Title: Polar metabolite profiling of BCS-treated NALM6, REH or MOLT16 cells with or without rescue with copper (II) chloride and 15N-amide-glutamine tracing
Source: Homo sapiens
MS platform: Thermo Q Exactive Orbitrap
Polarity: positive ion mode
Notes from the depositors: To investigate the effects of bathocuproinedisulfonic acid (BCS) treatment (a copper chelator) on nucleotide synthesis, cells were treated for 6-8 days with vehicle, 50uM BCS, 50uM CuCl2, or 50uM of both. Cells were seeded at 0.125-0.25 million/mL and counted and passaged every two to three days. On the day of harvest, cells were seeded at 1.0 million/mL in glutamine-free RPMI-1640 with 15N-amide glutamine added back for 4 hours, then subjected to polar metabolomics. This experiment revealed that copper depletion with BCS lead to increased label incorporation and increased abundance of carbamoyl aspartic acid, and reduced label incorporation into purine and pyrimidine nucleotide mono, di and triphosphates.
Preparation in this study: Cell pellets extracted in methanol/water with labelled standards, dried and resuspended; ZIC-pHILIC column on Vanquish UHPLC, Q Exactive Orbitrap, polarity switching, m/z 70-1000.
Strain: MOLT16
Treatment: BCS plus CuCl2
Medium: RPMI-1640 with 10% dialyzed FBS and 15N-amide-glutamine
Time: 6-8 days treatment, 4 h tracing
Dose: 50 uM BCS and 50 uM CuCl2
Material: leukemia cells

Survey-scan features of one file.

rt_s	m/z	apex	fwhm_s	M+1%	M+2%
264	193.109	3.5e5	35	-	-
264	127.039	1.6e5	45	-	-
264	286.091	1.5e5	23	-	-
264	177.077	1.5e5	46	-	-
264	236.114	1.3e5	12	-	-
264	250.129	1.2e5	9	-	-
264	90.547	1.1e5	38	-	-
264	146.093	1.0e5	13	-	-
264	207.088	1.0e5	12	-	-
264	166.061	1.0e5	13	-	-
264	169.061	8.4e4	23	-	-
264	174.088	7.8e4	12	-	-
266	171.088	1.6e5	16	-	-
266	224.114	1.5e5	29	-	-
266	241.082	1.3e5	41	-	-
266	424.026	1.2e5	13	-	-
266	365.993	1.1e5	10	-	-
266	247.130	1.1e5	12	-	-
266	100.051	9.3e4	19	-	-
266	182.104	9.2e4	16	-	-
266	164.101	7.8e4	16	-	-
267	203.056	1.5e5	41	-	-
267	244.081	1.2e5	13	-	-
267	210.099	1.2e5	22	-	-
267	396.960	1.1e5	14	-	-
267	179.129	1.0e5	14	-	-
267	173.082	8.6e4	13	-	-
269	194.093	1.7e5	19	-	-
269	334.112	1.2e5	17	-	-
269	186.088	1.2e5	14	-	-
269	283.037	1.0e5	9	-	-
269	327.117	9.9e4	41	-	-
270	124.082	2.2e5	17	-	-
270	278.086	2.0e5	30	-	-
270	223.119	1.5e5	29	-	-
270	190.098	1.2e5	7	-	-
270	113.090	1.1e5	16	-	-
270	774.595	8.8e4	13	-	-
272	123.079	8.4e5	20	-	-
272	82.053	2.9e5	6	-	-
272	245.113	1.6e5	55	-	-
272	180.114	1.6e5	12	-	-
272	196.109	1.5e5	36	-	-
272	449.980	1.4e5	30	-	-
272	257.039	1.3e5	17	-	-
272	181.072	1.3e5	17	-	-
272	216.124	1.2e5	58	-	-
272	141.102	1.1e5	12	-	-
272	198.088	1.0e5	22	-	-
272	212.103	8.7e4	19	-	-
273	245.095	2.9e5	65	-	-
273	124.092	2.5e5	35	-	-
273	124.082	2.0e5	17	-	-
273	102.128	1.2e5	20	-	-
273	347.107	1.1e5	7	-	-
273	298.048	8.2e4	7	-	-
274	259.092	2.1e5	28	-	-
276	89.997	8.8e5	41	-	-
276	163.112	1.3e5	199	-	-
279	482.051	6.3e5	16	-	-
279	124.083	1.9e5	13	-	-
279	251.185	1.0e5	22	-	-
279	111.067	9.8e4	25	-	-
280	144.113	2.3e5	14	-	-
280	100.087	1.5e5	13	-	-
280	199.119	1.3e5	9	-	-
280	75.055	1.2e5	71	-	-
280	152.101	1.1e5	42	-	-
280	210.099	1.1e5	7	-	-
280	108.056	1.1e5	30	-	-
280	114.103	1.1e5	9	-	-
280	102.091	9.9e4	43	-	-
280	230.113	9.0e4	16	-	-
280	100.039	8.8e4	25	-	-
280	258.073	8.3e4	9	-	-
282	102.066	2.6e5	9	-	-
282	116.082	2.0e5	10	-	-
282	165.066	1.8e5	16	-	-
282	185.104	1.8e5	30	-	-
282	576.004	1.2e5	29	-	-
282	158.045	1.2e5	13	-	-
282	181.072	1.1e5	9	-	-
283	201.087	7.1e5	41	-	-
283	158.093	2.1e5	4	-	-
283	97.064	9.7e4	14	-	-
283	306.081	9.5e4	36	-	-
283	184.072	9.3e4	9	-	-
283	90.217	8.6e4	72	-	-
283	84.064	7.6e4	14	-	-
285	362.079	1.5e5	35	-	-
285	313.142	1.1e5	74	-	-
285	327.007	8.6e4	26	-	-
285	346.978	8.5e4	14	-	-
286	438.059	1.0e5	43	-	-
286	594.030	8.4e4	16	-	-
286	403.004	6.7e4	19	-	-
287	111.081	2.5e5	10	-	-
289	120.066	8.2e5	22	-	-
289	118.065	2.5e5	30	-	-
289	131.049	1.1e5	20	-	-
